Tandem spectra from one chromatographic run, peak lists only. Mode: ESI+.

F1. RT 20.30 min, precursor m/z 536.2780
280.9962|8%;374.1607|9%;434.0925|53%;435.1084|100%;480.2289|23%;491.3076|25%;495.0292|17%;503.1350|14%;518.5423|30%;519.1725|35%

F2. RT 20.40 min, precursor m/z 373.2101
187.1530|82%;227.1458|62%;233.1106|47%;295.2706|32%;313.3053|27%;355.2971|100%;357.0978|37%

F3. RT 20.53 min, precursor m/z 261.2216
135.0210|6%;149.1740|10%;159.0389|7%;161.1382|7%;163.1764|15%;173.1913|6%;177.1336|6%;187.1220|10%;233.1182|4%;243.1699|100%

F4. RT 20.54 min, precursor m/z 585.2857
97.0759|16%;128.9530|100%;234.9184|22%;241.2704|5%;272.2617|5%;360.9705|4%;371.8421|4%;389.7219|5%;499.2065|12%;539.4214|4%

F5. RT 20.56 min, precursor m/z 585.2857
234.8930|16%;487.2906|13%;499.5168|14%;521.4434|17%;527.3822|21%;540.4062|23%;550.4735|12%;567.3256|100%;568.3817|66%;576.9265|31%

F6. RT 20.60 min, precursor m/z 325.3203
137.1153|10%;217.0600|10%;233.0012|6%;235.2487|13%;253.2251|70%;265.2297|9%;270.9388|6%;280.2285|100%;280.8632|7%;307.2037|75%

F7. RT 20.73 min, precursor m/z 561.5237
263.2885|10%;264.1870|14%;265.3252|10%;280.2227|43%;281.1975|100%;282.2392|59%;364.3357|6%;365.2423|12%;543.4537|8%;561.5203|20%

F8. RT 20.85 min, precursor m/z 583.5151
287.2086|23%;304.3461|47%;341.2945|34%;442.5180|73%;443.5079|63%;473.2615|37%;498.1526|21%;523.3147|19%;565.3273|100%;566.3854|19%

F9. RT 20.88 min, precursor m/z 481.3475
167.9482|15%;189.0907|4%;351.1820|7%;353.2860|4%;407.3338|4%;421.2798|100%;425.0967|8%;462.3071|6%;464.4549|5%;472.9267|7%

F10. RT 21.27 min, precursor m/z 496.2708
183.9560|29%;216.9867|10%;302.2411|10%;436.3377|5%;438.3559|19%;440.2383|6%;451.4378|20%;460.3592|4%;478.2940|100%;479.3310|23%

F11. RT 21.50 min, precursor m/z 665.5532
294.0130|23%;353.1822|29%;480.3662|19%;524.3324|21%;589.4924|40%;607.5021|100%;609.4724|47%;622.5506|51%;647.5728|71%;648.3911|47%

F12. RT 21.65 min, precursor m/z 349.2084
170.0419|9%;206.0727|7%;207.1307|9%;208.0086|28%;264.1339|5%;265.2002|15%;266.0770|43%;331.1717|33%;332.1571|100%

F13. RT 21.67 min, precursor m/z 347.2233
170.0374|9%;206.0211|33%;264.0756|46%;330.1695|100%;331.2846|12%

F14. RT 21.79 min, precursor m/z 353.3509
165.1422|4%;199.1416|6%;263.2270|17%;265.0933|5%;281.2221|20%;293.1559|5%;307.2677|5%;317.3337|8%;335.3133|100%;336.3276|15%

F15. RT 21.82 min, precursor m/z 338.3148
163.1859|9%;179.2275|7%;216.1785|6%;246.2895|16%;265.0403|6%;278.1027|8%;292.2462|10%;303.3216|34%;320.3029|41%;321.3079|100%

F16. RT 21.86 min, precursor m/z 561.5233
245.1662|12%;280.2920|60%;281.1787|100%;282.2612|52%;491.0843|14%;498.4344|22%;501.0892|11%;503.3257|36%;543.5292|68%;544.4438|30%

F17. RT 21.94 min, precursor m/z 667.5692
177.0929|24%;247.2423|31%;279.3109|29%;327.3045|37%;547.3637|46%;607.3317|24%;609.5802|100%;631.3226|32%;649.4240|50%;650.5066|30%

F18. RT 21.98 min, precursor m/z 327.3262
175.0510|10%;203.0971|6%;217.2726|4%;250.9932|100%;274.2712|14%;282.2757|72%;292.3228|34%;299.3257|6%;309.3053|47%;310.2338|37%

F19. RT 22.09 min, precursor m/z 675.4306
349.1697|100%;619.2635|39%

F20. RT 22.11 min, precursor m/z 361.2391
170.0634|10%;204.0923|4%;205.9579|39%;222.1453|5%;278.0785|56%;343.2658|7%;344.1769|100%;344.8206|4%

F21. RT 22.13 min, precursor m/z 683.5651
393.0851|5%;525.1791|10%;526.1826|23%;581.2410|23%;582.2452|100%;583.2481|12%;638.3076|32%;639.3104|5%

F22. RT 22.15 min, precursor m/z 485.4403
176.9918|7%;429.1581|4%;443.2521|100%

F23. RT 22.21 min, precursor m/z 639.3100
337.0224|5%;338.0261|6%;393.0850|7%;394.0884|12%;395.0906|10%;526.1824|19%;527.1849|40%;582.2446|21%;583.2475|100%;639.3099|9%

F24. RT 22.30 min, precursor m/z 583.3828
337.0228|30%;338.0262|42%;339.0275|36%;393.0848|17%;394.0883|37%;395.0905|44%;470.1203|14%;471.1222|32%;526.1825|23%;527.1850|100%

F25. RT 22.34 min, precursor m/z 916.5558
393.0842|8%;469.1027|4%;525.1818|24%;581.2409|100%;637.3040|24%

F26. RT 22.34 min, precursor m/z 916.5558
280.2257|8%;605.5913|5%;637.3321|100%;638.8920|6%;898.5470|15%

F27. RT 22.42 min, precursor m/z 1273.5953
525.2374|15%;581.2601|31%;637.2809|100%;638.2089|4%

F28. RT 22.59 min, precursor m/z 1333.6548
469.0192|38%;804.5593|100%;1038.0411|27%;1084.3491|24%;1116.1940|26%;1179.9559|26%;1260.2483|29%;1262.3800|56%;1301.7041|53%;1320.4116|18%

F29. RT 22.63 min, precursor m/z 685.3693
221.0847|6%;341.0172|5%;342.0161|6%;360.0253|9%;527.1841|11%;528.1874|16%;583.2475|44%;584.2508|100%;639.3067|7%;640.3144|44%

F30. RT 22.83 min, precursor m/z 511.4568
230.2203|100%;274.0698|9%;341.2205|14%;382.3159|12%;435.4909|15%;461.4372|6%;466.4952|23%;481.3072|9%;493.4701|24%;494.2494|8%

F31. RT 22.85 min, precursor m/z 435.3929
154.0122|44%;171.0766|100%;417.3456|6%;418.3506|85%

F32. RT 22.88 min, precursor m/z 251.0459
117.1476|14%;123.1326|40%;135.1368|17%;155.1902|17%;163.1583|9%;175.0459|37%;177.1654|8%;204.9266|12%;215.1971|13%;233.2588|100%

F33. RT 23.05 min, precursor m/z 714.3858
283.1086|4%;313.1192|10%;369.1815|56%;557.2053|31%;613.2676|100%;669.3301|100%

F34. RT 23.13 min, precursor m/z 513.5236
256.2129|62%;257.2220|100%;258.2323|55%

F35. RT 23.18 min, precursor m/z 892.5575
184.0729|54%;256.2626|55%;257.2662|28%;258.2683|7%;393.0847|8%;525.1809|21%;581.2407|100%;636.2909|28%;637.2963|55%;709.4628|26%

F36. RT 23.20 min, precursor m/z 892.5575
636.3792|9%;637.3113|100%;833.5725|15%;849.6548|5%;874.6263|16%

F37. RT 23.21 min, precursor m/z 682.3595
393.0845|4%;525.1788|17%;581.2406|100%;637.3032|45%

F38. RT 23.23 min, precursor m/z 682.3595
357.2623|63%;396.1411|58%;397.1307|61%;411.3542|63%;427.9417|35%;499.3715|98%;553.3240|53%;583.4963|71%;645.5035|47%;664.5430|100%

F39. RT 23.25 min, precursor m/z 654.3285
160.0425|42%;556.6222|100%;572.3411|49%;576.5145|33%;581.3073|44%;591.5533|31%;594.6768|58%;595.5712|98%;599.5451|32%;637.3453|31%

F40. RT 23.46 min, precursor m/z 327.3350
145.0029|9%;174.9991|8%;245.0719|10%;251.0017|94%;255.2394|38%;271.0086|13%;285.2357|14%;309.2664|56%;310.2840|100%;327.3317|67%

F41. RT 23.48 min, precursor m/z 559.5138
418.2886|57%;461.3699|58%;496.4181|15%;501.2229|17%;514.3143|22%;541.3783|100%;542.4857|62%;550.4317|73%;551.3526|25%;559.5068|49%

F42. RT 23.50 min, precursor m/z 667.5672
280.1523|32%;294.2339|28%;296.1859|100%;513.4660|27%;526.3821|41%;527.5097|22%;569.3641|19%;606.9630|56%;609.4778|38%;649.5084|30%

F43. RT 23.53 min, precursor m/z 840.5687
633.8941|4%;655.6304|100%;717.5645|9%;742.6335|21%;753.5209|13%;781.5857|6%;797.4716|11%;822.5421|20%;840.5680|20%

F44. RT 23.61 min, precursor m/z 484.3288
341.3040|29%;342.3069|24%;343.3102|100%

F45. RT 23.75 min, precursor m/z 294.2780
170.0768|14%;182.1525|19%;196.1627|17%;210.1503|21%;245.2008|11%;259.1694|57%;263.2382|18%;265.1702|73%;276.1732|20%;277.1760|100%

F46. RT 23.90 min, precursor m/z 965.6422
342.4118|20%;464.2907|22%;465.3280|23%;466.3346|21%;482.2999|69%;483.3124|100%;484.3505|61%;879.5771|20%;947.2615|37%;948.1436|24%

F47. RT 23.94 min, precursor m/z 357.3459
114.9825|70%;132.9313|43%;227.1888|51%;245.2418|100%;254.9407|35%;269.0230|60%;295.1060|40%;311.0335|33%;325.9451|40%;339.3177|100%

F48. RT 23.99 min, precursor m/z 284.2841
247.2918|5%;248.1928|13%;249.3054|55%;266.2136|21%;267.2286|100%

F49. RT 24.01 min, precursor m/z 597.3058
317.2296|7%;341.3024|18%;342.3069|44%;455.1343|100%;456.3367|4%

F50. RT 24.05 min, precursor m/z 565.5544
282.2198|54%;283.2490|100%;284.2684|48%

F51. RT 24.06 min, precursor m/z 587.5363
341.3561|39%;342.3344|52%;395.3786|33%;396.3375|89%;489.4401|32%;527.3325|56%;541.6424|32%;542.3915|45%;569.3318|100%;570.4457|66%

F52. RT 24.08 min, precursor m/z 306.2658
246.0504|100%;288.0759|37%;289.2918|30%

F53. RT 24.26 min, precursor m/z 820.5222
635.5642|17%;676.6904|8%;679.5929|28%;735.5707|11%;760.6091|11%;761.4242|35%;777.3938|23%;784.6589|14%;802.5603|100%;803.3707|9%

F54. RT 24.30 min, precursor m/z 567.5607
267.2415|20%;283.2509|48%;284.1830|62%;285.2727|21%;401.7944|16%;423.2703|16%;426.2709|100%;495.5160|69%;531.3467|13%;549.4802|49%

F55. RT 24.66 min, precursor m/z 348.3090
99.1200|29%;113.0600|52%;118.0331|31%;128.9526|49%;134.8977|23%;159.0178|28%;164.9290|34%;230.1378|100%

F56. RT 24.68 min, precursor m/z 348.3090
85.0484|30%;151.1461|66%;206.8900|35%;215.9535|34%;262.9432|58%;285.6960|42%;290.2993|33%;306.3610|60%;319.9498|42%;330.0985|100%

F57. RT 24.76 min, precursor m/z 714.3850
181.0255|9%;184.0728|8%;245.0932|6%;283.1086|10%;313.1192|27%;369.1815|72%;557.2051|51%;613.2675|100%;669.3299|54%

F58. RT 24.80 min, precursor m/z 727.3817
184.0570|38%;606.6699|12%;607.6738|10%;628.5988|100%;629.6055|47%;683.5233|8%;708.5513|9%;709.4130|25%;710.5378|8%;718.2158|6%

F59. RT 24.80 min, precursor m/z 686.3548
128.9531|100%;149.0445|16%;184.0728|62%;221.0833|16%;225.0397|10%;341.0147|13%;342.0158|9%;343.0170|11%;359.0280|13%;361.0247|18%

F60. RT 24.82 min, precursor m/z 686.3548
183.9897|13%;357.1088|15%;429.1436|20%;430.1183|36%;431.0970|100%;588.3952|10%;625.9969|13%;643.3187|30%;654.5610|16%;668.5478|39%

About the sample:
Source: Mus musculus
Acquired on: LTQ Orbitrap Velos
Time: 4 days
Treatment: wild-type West Nile virus
Strain: C57BL/6J
Method: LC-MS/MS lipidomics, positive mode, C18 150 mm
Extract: MPLEx chloroform/methanol, lipid phase
Material: brain cortex
Title: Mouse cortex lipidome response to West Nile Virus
